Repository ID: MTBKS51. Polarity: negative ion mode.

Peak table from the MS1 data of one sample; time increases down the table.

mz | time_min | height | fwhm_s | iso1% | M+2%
145.927 | 4.84 | 8.1e0 | 3 | - | -
102.945 | 4.86 | 1.5e1 | 6 | - | -
183.010 | 4.86 | 1.4e1 | 5 | - | -
965.302 | 4.86 | 1.4e1 | 3 | - | -
474.141 | 4.87 | 3.6e1 | 5 | - | -
195.069 | 4.88 | 2.0e1 | 7 | - | -
492.105 | 4.89 | 1.4e1 | 6 | - | -
1467.116 | 4.90 | 2.7e1 | 3 | - | -
116.004 | 4.90 | 1.7e1 | 3 | - | -
226.070 | 4.90 | 1.6e1 | 3 | - | -
1464.127 | 4.90 | 1.4e1 | 3 | - | -
807.300 | 4.90 | 2.8e1 | 4 | - | -
764.052 | 4.90 | 2.4e1 | 6 | - | -
800.114 | 4.90 | 2.3e1 | 5 | - | -
351.012 | 4.90 | 2.0e1 | 7 | - | -
477.067 | 4.90 | 1.7e1 | 4 | - | -
115.922 | 4.90 | 1.3e1 | 11 | - | -
311.090 | 4.90 | 1.2e1 | 5 | - | -
810.124 | 4.91 | 3.1e1 | 4 | - | -
1125.045 | 4.91 | 1.8e1 | 3 | - | -
549.126 | 4.91 | 1.2e1 | 4 | - | -
481.990 | 4.92 | 2.5e1 | 6 | - | -
446.121 | 4.92 | 2.5e1 | 5 | - | -
823.298 | 4.92 | 2.1e1 | 10 | - | -
715.071 | 4.92 | 1.6e1 | 3 | - | -
700.120 | 4.93 | 2.0e1 | 5 | - | -
121.030 | 4.93 | 1.5e1 | 5 | - | -
723.143 | 4.93 | 1.2e1 | 4 | - | -
721.098 | 4.93 | 1.2e1 | 5 | - | -
537.306 | 4.93 | 7.8e0 | 4 | - | -
428.966 | 4.95 | 1.0e1 | 4 | - | -
768.022 | 4.97 | 3.5e1 | 6 | - | -
183.013 | 4.97 | 1.5e1 | 6 | - | -
710.128 | 4.97 | 6.1e0 | 4 | - | -
699.119 | 4.98 | 2.7e1 | 4 | - | -
705.106 | 4.98 | 2.1e1 | 4 | - | -
700.131 | 4.98 | 1.6e1 | 4 | - | -
489.945 | 4.98 | 1.5e1 | 4 | - | -
206.091 | 4.98 | 1.5e1 | 3 | - | -
801.999 | 4.98 | 9.1e0 | 6 | - | -
946.267 | 4.99 | 2.4e1 | 4 | - | -
787.982 | 4.99 | 1.8e1 | 3 | - | -
203.073 | 4.99 | 1.7e1 | 6 | - | -
457.968 | 4.99 | 1.1e1 | 4 | - | -
150.031 | 4.99 | 9.8e0 | 6 | - | -
365.998 | 4.99 | 9.6e0 | 4 | - | -
1111.067 | 4.99 | 6.2e0 | 4 | - | -
715.067 | 5.00 | 1.4e1 | 4 | - | -
1464.063 | 5.00 | 9.1e0 | 3 | - | -
711.129 | 5.01 | 3.3e1 | 3 | - | -
766.021 | 5.01 | 2.1e1 | 4 | - | -
379.029 | 5.01 | 1.8e1 | 3 | - | -
1124.042 | 5.01 | 1.1e1 | 4 | - | -
525.001 | 5.01 | 1.1e1 | 5 | - | -
353.102 | 5.01 | 6.1e0 | 4 | - | -
402.123 | 5.03 | 1.1e1 | 4 | - | -
390.121 | 5.04 | 8.1e0 | 3 | - | -
672.249 | 5.05 | 1.0e1 | 4 | - | -
102.946 | 5.06 | 2.2e1 | 4 | - | -
206.977 | 5.07 | 1.2e1 | 5 | - | -
716.244 | 5.07 | 1.1e1 | 4 | - | -
615.215 | 5.08 | 1.8e1 | 4 | - | -
390.126 | 5.08 | 1.3e1 | 6 | - | -
619.087 | 5.08 | 7.1e0 | 4 | - | -
103.920 | 5.09 | 1.0e1 | 5 | - | -
763.276 | 5.09 | 9.1e0 | 4 | - | -
100.929 | 5.09 | 9.1e0 | 6 | - | -
117.925 | 5.09 | 7.1e0 | 4 | - | -
134.985 | 5.10 | 1.3e1 | 4 | - | -
732.047 | 5.11 | 1.4e1 | 3 | - | -
174.879 | 5.11 | 5.1e0 | 4 | - | -
795.276 | 5.12 | 1.3e1 | 2 | - | -
492.102 | 5.12 | 2.2e1 | 5 | - | -
658.097 | 5.12 | 1.0e1 | 5 | - | -
119.048 | 5.12 | 1.0e1 | 6 | - | -
665.146 | 5.12 | 8.1e0 | 6 | - | -
695.084 | 5.12 | 5.1e0 | 5 | - | -
427.188 | 5.13 | 3.6e1 | 3 | - | -
415.188 | 5.14 | 3.5e1 | 4 | - | -
611.106 | 5.14 | 2.9e1 | 4 | - | -
610.097 | 5.14 | 1.3e1 | 3 | - | -
222.059 | 5.14 | 1.0e1 | 2 | - | -
656.098 | 5.15 | 2.6e1 | 5 | - | -
183.008 | 5.15 | 1.6e1 | 4 | - | -
102.951 | 5.16 | 1.7e1 | 6 | - | -
811.297 | 5.17 | 8.1e0 | 4 | - | -
112.982 | 5.18 | 7.1e0 | 3 | - | -
173.873 | 5.18 | 7.1e0 | 5 | - | -
586.203 | 5.18 | 6.1e0 | 5 | - | -
452.090 | 5.18 | 9.1e0 | 4 | - | -
206.972 | 5.19 | 1.7e1 | 13 | - | -
183.013 | 5.19 | 1.5e1 | 6 | - | -
162.983 | 5.19 | 1.1e1 | 4 | - | -
118.993 | 5.19 | 8.1e0 | 4 | - | -
662.114 | 5.19 | 6.1e0 | 5 | - | -
628.089 | 5.19 | 4.5e0 | 8 | - | -
439.163 | 5.20 | 3.1e1 | 3 | - | -
103.919 | 5.20 | 1.4e1 | 8 | - | -
534.162 | 5.20 | 1.4e1 | 4 | - | -
102.947 | 5.21 | 2.2e1 | 7 | - | -
190.928 | 5.21 | 9.1e0 | 4 | - | -
678.148 | 5.24 | 3.3e1 | 3 | - | -
537.317 | 5.24 | 1.8e1 | 7 | - | -
731.048 | 5.24 | 1.8e1 | 6 | - | -
134.987 | 5.24 | 1.0e1 | 13 | - | -
178.848 | 5.24 | 6.1e0 | 3 | - | -
747.237 | 5.25 | 6.1e0 | 4 | - | -
763.281 | 5.26 | 1.7e1 | 6 | - | -
183.011 | 5.27 | 1.2e1 | 3 | - | -
963.138 | 5.28 | 1.8e1 | 3 | - | -
115.922 | 5.28 | 1.6e1 | 5 | - | -
942.197 | 5.28 | 1.1e1 | 4 | - | -
469.194 | 5.29 | 1.1e1 | 6 | - | -
534.983 | 5.29 | 9.1e0 | 4 | - | -
615.218 | 5.30 | 1.2e1 | 3 | - | -
970.261 | 5.30 | 1.0e1 | 4 | - | -
805.254 | 5.30 | 9.1e0 | 4 | - | -
666.345 | 5.31 | 8.1e0 | 3 | - | -
781.298 | 5.32 | 3.6e1 | 4 | - | -
909.319 | 5.33 | 5.1e0 | 3 | - | -
759.247 | 5.34 | 2.6e1 | 5 | - | -
162.981 | 5.34 | 1.1e1 | 6 | - | -
235.093 | 5.34 | 2.3e1 | 6 | - | -
115.918 | 5.34 | 1.7e1 | 22 | - | -
838.317 | 5.35 | 2.6e1 | 4 | - | -
746.302 | 5.35 | 6.1e0 | 4 | - | -
535.294 | 5.37 | 2.0e1 | 7 | - | -
103.917 | 5.37 | 1.0e1 | 7 | - | -
117.928 | 5.37 | 1.0e1 | 3 | - | -
558.210 | 5.38 | 2.7e1 | 7 | - | -
823.308 | 5.38 | 1.6e1 | 6 | - | -
112.979 | 5.38 | 6.5e0 | 3 | - | -
100.931 | 5.39 | 8.1e0 | 5 | - | -
127.873 | 5.39 | 7.1e0 | 4 | - | -
757.224 | 5.40 | 3.6e1 | 6 | 43 | -
179.109 | 5.40 | 2.9e1 | 3 | - | -
678.122 | 5.40 | 2.1e1 | 10 | - | -
654.137 | 5.40 | 6.1e0 | 3 | - | -
135.115 | 5.40 | 1.3e1 | 3 | - | -
599.069 | 5.40 | 1.0e1 | 4 | - | -
133.012 | 5.41 | 1.3e1 | 11 | - | -
895.330 | 5.41 | 1.0e1 | 3 | - | -
485.049 | 5.42 | 7.1e0 | 4 | - | -
693.086 | 5.43 | 3.2e1 | 6 | - | -
229.017 | 5.43 | 8.7e0 | 5 | - | -
1238.327 | 5.43 | 7.1e0 | 3 | - | -
470.169 | 5.43 | 6.1e0 | 5 | - | -
223.061 | 5.44 | 3.7e1 | 6 | - | -
853.024 | 5.44 | 1.7e1 | 4 | - | -
599.230 | 5.44 | 9.1e0 | 4 | - | -
623.143 | 5.44 | 8.3e0 | 4 | - | -
579.312 | 5.44 | 8.1e0 | 6 | - | -
162.891 | 5.44 | 6.1e0 | 4 | - | -
737.079 | 5.45 | 2.9e1 | 5 | - | -
695.080 | 5.45 | 1.6e1 | 4 | - | -
808.019 | 5.45 | 1.3e1 | 3 | - | -
102.947 | 5.45 | 2.0e1 | 11 | - | -
535.305 | 5.47 | 2.3e1 | 6 | - | -
117.931 | 5.47 | 8.1e0 | 4 | - | -
112.979 | 5.47 | 7.1e0 | 4 | - | -
760.241 | 5.48 | 1.3e1 | 4 | - | -
754.217 | 5.48 | 4.1e0 | 3 | - | -
579.353 | 5.48 | 4.1e0 | 4 | - | -
164.049 | 5.48 | 4.1e0 | 2 | - | -
730.018 | 5.50 | 1.0e1 | 4 | - | -
100.932 | 5.50 | 9.9e0 | 3 | - | -
217.867 | 5.51 | 7.1e0 | 5 | - | -
635.313 | 5.51 | 5.1e0 | 4 | - | -
569.092 | 5.51 | 5.1e0 | 4 | - | -
118.994 | 5.53 | 7.6e0 | 7 | - | -
480.085 | 5.53 | 5.4e0 | 4 | - | -
869.285 | 5.53 | 4.4e0 | 4 | - | -
573.149 | 5.54 | 8.1e0 | 5 | - | -
536.319 | 5.54 | 7.1e0 | 4 | - | -
114.935 | 5.54 | 3.4e0 | 2 | - | -
173.870 | 5.56 | 1.2e1 | 8 | - | -
127.872 | 5.56 | 8.8e0 | 5 | - | -
517.307 | 5.56 | 5.1e0 | 6 | - | -
521.348 | 5.56 | 4.1e0 | 4 | - | -
206.975 | 5.57 | 1.5e1 | 4 | - | -
763.254 | 5.57 | 1.0e1 | 6 | - | -
762.248 | 5.57 | 7.1e0 | 4 | - | -
678.137 | 5.58 | 1.8e1 | 2 | - | -
699.274 | 5.58 | 4.1e0 | 8 | - | -
451.072 | 5.60 | 1.3e1 | 4 | - | -
112.989 | 5.60 | 7.1e0 | 4 | - | -
117.933 | 5.60 | 6.2e0 | 5 | - | -
118.989 | 5.61 | 6.1e0 | 5 | - | -
579.328 | 5.61 | 8.1e0 | 5 | - | -
114.946 | 5.61 | 5.1e0 | 4 | - | -
115.918 | 5.62 | 1.2e1 | 7 | - | -
523.343 | 5.63 | 3.1e1 | 8 | - | -
134.987 | 5.63 | 1.2e1 | 5 | - | -
103.919 | 5.63 | 1.2e1 | 4 | - | -
645.225 | 5.63 | 5.1e0 | 3 | - | -
745.281 | 5.64 | 1.4e1 | 5 | - | -
387.165 | 5.65 | 3.4e1 | 5 | - | -
795.310 | 5.65 | 6.1e0 | 9 | - | -
226.119 | 5.66 | 1.3e1 | 5 | - | -
229.018 | 5.66 | 6.1e0 | 6 | - | -
